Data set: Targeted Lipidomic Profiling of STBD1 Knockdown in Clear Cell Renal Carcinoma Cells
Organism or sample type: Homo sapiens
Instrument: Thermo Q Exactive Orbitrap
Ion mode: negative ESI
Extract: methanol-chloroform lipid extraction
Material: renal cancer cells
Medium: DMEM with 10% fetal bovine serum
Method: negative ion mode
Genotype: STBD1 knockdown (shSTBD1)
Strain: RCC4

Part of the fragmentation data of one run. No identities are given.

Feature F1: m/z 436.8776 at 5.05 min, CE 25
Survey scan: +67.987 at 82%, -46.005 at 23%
	385.008/1.00
	348.841/0.92
	347.316/0.90
	159.080/0.86

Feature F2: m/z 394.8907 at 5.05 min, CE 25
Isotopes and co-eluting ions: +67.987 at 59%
	190.928/1.00
	146.937/0.98
	286.747/0.59
	210.794/0.51
	195.055/0.51
	93.122/0.50
	194.195/0.43
	110.064/0.43

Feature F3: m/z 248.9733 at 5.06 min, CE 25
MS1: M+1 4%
	248.973/1.00
	112.984/0.01

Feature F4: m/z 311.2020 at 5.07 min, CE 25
	174.955/1.00
	311.198/0.64
	146.960/0.11
	149.096/0.09
	195.239/0.07
	243.267/0.07
	254.136/0.06
	271.288/0.06

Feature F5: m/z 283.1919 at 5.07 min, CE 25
	283.192/1.00
	247.921/0.28

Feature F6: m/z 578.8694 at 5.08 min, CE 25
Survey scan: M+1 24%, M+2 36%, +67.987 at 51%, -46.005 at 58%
	238.932/1.00
	334.173/0.66
	102.955/0.60
	336.151/0.56

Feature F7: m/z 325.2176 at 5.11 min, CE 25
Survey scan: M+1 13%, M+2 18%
	325.218/1.00
	169.821/0.10
	107.088/0.09

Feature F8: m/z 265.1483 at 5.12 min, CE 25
	265.149/1.00
	97.479/0.45
	119.414/0.12
	116.618/0.11
	109.349/0.11
	147.009/0.11
	114.436/0.10
	132.043/0.10

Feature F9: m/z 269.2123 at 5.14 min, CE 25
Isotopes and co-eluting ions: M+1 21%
	269.212/1.00
	225.222/0.13

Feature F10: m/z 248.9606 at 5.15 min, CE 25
	112.984/1.00

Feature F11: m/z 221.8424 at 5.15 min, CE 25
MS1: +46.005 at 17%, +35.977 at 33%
	221.842/1.00
	162.839/0.10
	139.872/0.09
	185.996/0.08

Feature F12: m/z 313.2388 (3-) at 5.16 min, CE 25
	313.239/1.00
	75.007/0.95
	97.479/0.64
	244.896/0.54
	114.934/0.36
	248.974/0.32
	442.602/0.31
	213.047/0.31
	213.951/0.30
	363.722/0.29
	531.940/0.29
	636.600/0.28
	78.424/0.27

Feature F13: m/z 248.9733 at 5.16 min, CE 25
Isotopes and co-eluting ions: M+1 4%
	248.973/1.00
	112.984/0.01

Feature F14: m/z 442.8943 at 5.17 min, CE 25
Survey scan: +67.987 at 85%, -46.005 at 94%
	102.955/1.00
	395.475/0.38
	396.664/0.36
	436.295/0.34

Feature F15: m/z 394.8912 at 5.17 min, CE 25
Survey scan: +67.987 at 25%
	146.938/1.00
	190.928/0.72
	102.899/0.46
	311.205/0.46
	116.159/0.45
	141.028/0.40
	89.076/0.37

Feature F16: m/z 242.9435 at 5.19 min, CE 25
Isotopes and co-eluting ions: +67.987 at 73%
	174.955/1.00
	146.960/0.24
	225.150/0.11

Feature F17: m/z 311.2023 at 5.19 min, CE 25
	174.955/1.00
	311.200/0.61
	146.960/0.09
	79.875/0.06
	190.812/0.05
	119.967/0.04

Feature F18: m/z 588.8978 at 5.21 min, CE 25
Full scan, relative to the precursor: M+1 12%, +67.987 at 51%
	112.984/1.00
	97.480/0.64
	180.972/0.57
	89.242/0.50
	97.165/0.49
	132.410/0.49
	96.036/0.43
	79.492/0.43
	111.406/0.42

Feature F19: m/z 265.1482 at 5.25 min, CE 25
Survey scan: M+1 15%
	265.148/1.00
	97.478/0.16
	219.845/0.15
	149.696/0.09
	130.283/0.09
	104.450/0.09

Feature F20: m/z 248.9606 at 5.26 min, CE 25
	112.984/1.00

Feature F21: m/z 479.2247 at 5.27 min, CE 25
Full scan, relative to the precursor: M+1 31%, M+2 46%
	97.480/1.00
	195.410/0.41
	183.011/0.39
	82.248/0.39
	112.403/0.37
	463.097/0.35
	248.563/0.34
	75.962/0.33
	90.774/0.32
	124.312/0.31
	95.733/0.30

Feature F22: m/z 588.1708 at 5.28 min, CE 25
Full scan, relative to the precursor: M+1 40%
	543.170/1.00
	575.711/0.71
	575.630/0.65
	588.174/0.50
	530.163/0.43
	499.181/0.34
	151.921/0.29
	166.975/0.27

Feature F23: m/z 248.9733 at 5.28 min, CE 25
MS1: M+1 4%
	248.973/1.00
	112.984/0.01

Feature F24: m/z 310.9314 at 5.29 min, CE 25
	174.955/1.00
	146.961/0.09
	232.272/0.05

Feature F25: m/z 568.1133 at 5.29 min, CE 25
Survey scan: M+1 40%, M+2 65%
	568.111/1.00
	97.477/0.46
	388.091/0.13
	143.462/0.12
	178.798/0.11
	100.177/0.11
	129.507/0.11

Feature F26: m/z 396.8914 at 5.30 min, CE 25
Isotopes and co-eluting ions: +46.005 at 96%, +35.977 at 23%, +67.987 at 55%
	192.928/1.00
	146.923/0.72
	90.931/0.48
	87.043/0.28
	76.987/0.23
	80.053/0.22

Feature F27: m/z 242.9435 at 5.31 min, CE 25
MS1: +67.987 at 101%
	174.955/1.00
	146.960/0.31
	225.150/0.06
	192.082/0.04

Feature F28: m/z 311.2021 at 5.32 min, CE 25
	174.955/1.00
	311.199/0.98
	149.097/0.09
	146.960/0.09
	96.091/0.06
	281.932/0.06

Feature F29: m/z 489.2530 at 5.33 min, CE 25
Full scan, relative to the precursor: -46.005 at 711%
	97.478/1.00
	359.151/0.28
	399.482/0.28
	210.593/0.25
	212.538/0.23
	161.748/0.23

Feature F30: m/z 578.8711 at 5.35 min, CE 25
	534.144/1.00
	443.131/0.37
	431.520/0.32
	212.941/0.31
	136.932/0.31
	124.067/0.29
	76.921/0.29
	113.959/0.27
	191.041/0.25

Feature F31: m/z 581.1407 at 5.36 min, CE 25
	575.654/1.00
	536.142/0.92
	165.846/0.32
	82.057/0.31
	351.409/0.30
	203.894/0.30
	579.261/0.29

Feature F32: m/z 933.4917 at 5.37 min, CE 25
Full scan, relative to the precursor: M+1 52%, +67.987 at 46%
	327.233/1.00
	283.243/0.47
	865.500/0.36
	819.753/0.17
	674.783/0.15
	234.203/0.14
	157.077/0.14
	183.129/0.13

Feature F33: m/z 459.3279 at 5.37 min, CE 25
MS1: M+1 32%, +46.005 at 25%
	459.328/1.00
	97.479/0.07
	88.180/0.05
	84.527/0.05
	106.810/0.05
	151.557/0.05
	100.611/0.05

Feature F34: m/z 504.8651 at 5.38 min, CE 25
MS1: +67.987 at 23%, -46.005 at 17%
	97.476/1.00
	123.958/0.60
	245.849/0.58
	315.302/0.53

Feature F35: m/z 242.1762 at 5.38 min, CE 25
	242.176/1.00
	174.955/0.93
	146.961/0.21
	178.814/0.12
	118.886/0.11

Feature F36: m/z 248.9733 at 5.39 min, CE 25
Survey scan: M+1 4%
	248.973/1.00
	112.984/0.01

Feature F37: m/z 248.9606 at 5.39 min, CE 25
	112.984/1.00

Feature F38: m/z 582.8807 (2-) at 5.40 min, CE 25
	242.943/1.00
	174.956/0.88
	97.476/0.73
	310.933/0.47
	531.023/0.31
	206.189/0.29
	91.848/0.28
	326.723/0.28
	174.617/0.25

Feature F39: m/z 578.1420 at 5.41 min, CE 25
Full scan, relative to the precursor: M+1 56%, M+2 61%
	533.145/1.00
	578.138/0.50
	211.117/0.28
	483.323/0.26
	400.871/0.25

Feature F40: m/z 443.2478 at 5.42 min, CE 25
	359.153/1.00
	102.955/0.69
	427.216/0.57
	238.932/0.23
	170.944/0.22
	443.245/0.21
	106.857/0.15
	289.768/0.15

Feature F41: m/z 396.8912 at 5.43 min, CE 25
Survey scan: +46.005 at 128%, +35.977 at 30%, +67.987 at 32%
	146.922/1.00
	192.928/0.93
	324.260/0.29
	277.273/0.29
	157.146/0.26

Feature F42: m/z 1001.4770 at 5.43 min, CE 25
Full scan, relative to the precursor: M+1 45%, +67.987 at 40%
	327.234/1.00
	865.485/0.60
	580.876/0.43
	342.061/0.41
	211.982/0.36
	206.107/0.36
	83.066/0.36

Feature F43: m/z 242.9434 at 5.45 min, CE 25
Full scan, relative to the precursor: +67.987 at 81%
	174.955/1.00
	146.961/0.26
	225.150/0.06

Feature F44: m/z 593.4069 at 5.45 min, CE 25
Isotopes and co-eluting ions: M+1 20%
	97.478/1.00
	286.785/0.47
	358.916/0.43
	188.331/0.43
	84.844/0.42
	290.951/0.41
	321.505/0.40

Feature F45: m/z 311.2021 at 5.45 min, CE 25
	174.955/1.00
	311.199/0.84
	149.097/0.12
	146.960/0.12

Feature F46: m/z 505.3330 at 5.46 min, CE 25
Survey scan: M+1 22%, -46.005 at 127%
	459.324/1.00
	182.102/0.89
	94.967/0.76
	187.077/0.76

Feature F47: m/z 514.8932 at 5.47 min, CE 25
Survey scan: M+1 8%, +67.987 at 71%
	174.956/1.00
	242.943/0.44
	97.476/0.42
	97.482/0.30
	190.493/0.21

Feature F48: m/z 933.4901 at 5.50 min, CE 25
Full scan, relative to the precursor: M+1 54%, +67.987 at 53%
	327.232/1.00
	865.500/0.48
	283.242/0.33
	339.950/0.28
	680.604/0.26
	133.981/0.26
	112.984/0.26
	346.784/0.25
	100.075/0.23

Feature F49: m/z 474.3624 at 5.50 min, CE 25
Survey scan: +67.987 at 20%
	474.362/1.00
	275.401/0.08
	213.208/0.07
	97.478/0.07
	86.211/0.07
	77.768/0.07
	133.479/0.07

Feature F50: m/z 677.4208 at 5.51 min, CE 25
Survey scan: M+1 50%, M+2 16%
	255.115/1.00
	229.134/0.27
	599.434/0.17
	152.113/0.16
	208.822/0.15

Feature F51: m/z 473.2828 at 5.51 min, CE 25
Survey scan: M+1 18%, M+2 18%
	473.282/1.00
	97.481/0.16
	97.475/0.16
	115.533/0.07
	248.442/0.07
	166.879/0.07

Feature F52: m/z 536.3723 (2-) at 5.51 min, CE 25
	339.327/1.00
	536.372/0.66
	97.477/0.27
	900.113/0.25
	953.026/0.25
	332.376/0.23
	114.913/0.21
	86.296/0.20
	244.149/0.20
	103.527/0.20

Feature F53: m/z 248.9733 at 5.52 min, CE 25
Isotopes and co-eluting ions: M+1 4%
	248.973/1.00
	112.984/0.02

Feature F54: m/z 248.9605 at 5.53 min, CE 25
	112.984/1.00

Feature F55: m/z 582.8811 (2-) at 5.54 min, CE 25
	242.943/1.00
	174.955/0.65
	97.480/0.49
	921.048/0.40
	926.609/0.38
	378.912/0.36
	180.855/0.36
	135.634/0.34
	391.061/0.34
	399.846/0.31
	89.037/0.29

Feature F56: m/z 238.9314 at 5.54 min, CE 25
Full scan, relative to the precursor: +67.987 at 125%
	102.956/1.00
	112.983/0.14
	195.139/0.11
	223.029/0.10
	164.968/0.08
	109.027/0.07

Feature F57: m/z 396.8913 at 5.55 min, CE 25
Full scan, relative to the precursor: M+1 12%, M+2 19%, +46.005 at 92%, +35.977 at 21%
	146.923/1.00
	192.928/0.96
	90.931/0.52
	102.932/0.20
	260.889/0.17

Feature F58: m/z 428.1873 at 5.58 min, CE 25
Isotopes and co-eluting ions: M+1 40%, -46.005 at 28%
	383.189/1.00
	99.924/0.71
	291.884/0.67
	115.919/0.62
	89.001/0.28
	120.975/0.22
	134.895/0.20
	144.923/0.20
	160.945/0.20
	89.990/0.19

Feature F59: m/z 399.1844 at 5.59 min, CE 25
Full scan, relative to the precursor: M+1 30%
	399.183/1.00
	194.924/0.38
	367.194/0.27
	148.918/0.22
	252.088/0.11
	89.034/0.11

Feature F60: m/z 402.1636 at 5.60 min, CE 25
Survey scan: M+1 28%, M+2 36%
	402.163/1.00
	366.188/0.30
	118.898/0.10
	99.924/0.05
	129.974/0.05
	135.902/0.04
	112.984/0.03
	115.919/0.03
	144.170/0.03
	325.656/0.02
	359.748/0.02
	154.934/0.02
	103.019/0.02
	250.262/0.02

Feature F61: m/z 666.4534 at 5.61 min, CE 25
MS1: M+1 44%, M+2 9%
	383.189/1.00
	116.927/0.09

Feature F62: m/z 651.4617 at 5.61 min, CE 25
	651.459/1.00
	367.188/0.54
	242.944/0.17
	174.954/0.16
	283.832/0.15
	366.187/0.15
	544.830/0.14
	474.395/0.14
	183.185/0.13

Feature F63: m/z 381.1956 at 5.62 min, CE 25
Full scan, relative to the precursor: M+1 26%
	381.196/1.00
	114.932/0.28
	244.897/0.18
	97.930/0.11
	351.656/0.08
	85.991/0.08
	289.302/0.08
	212.073/0.07
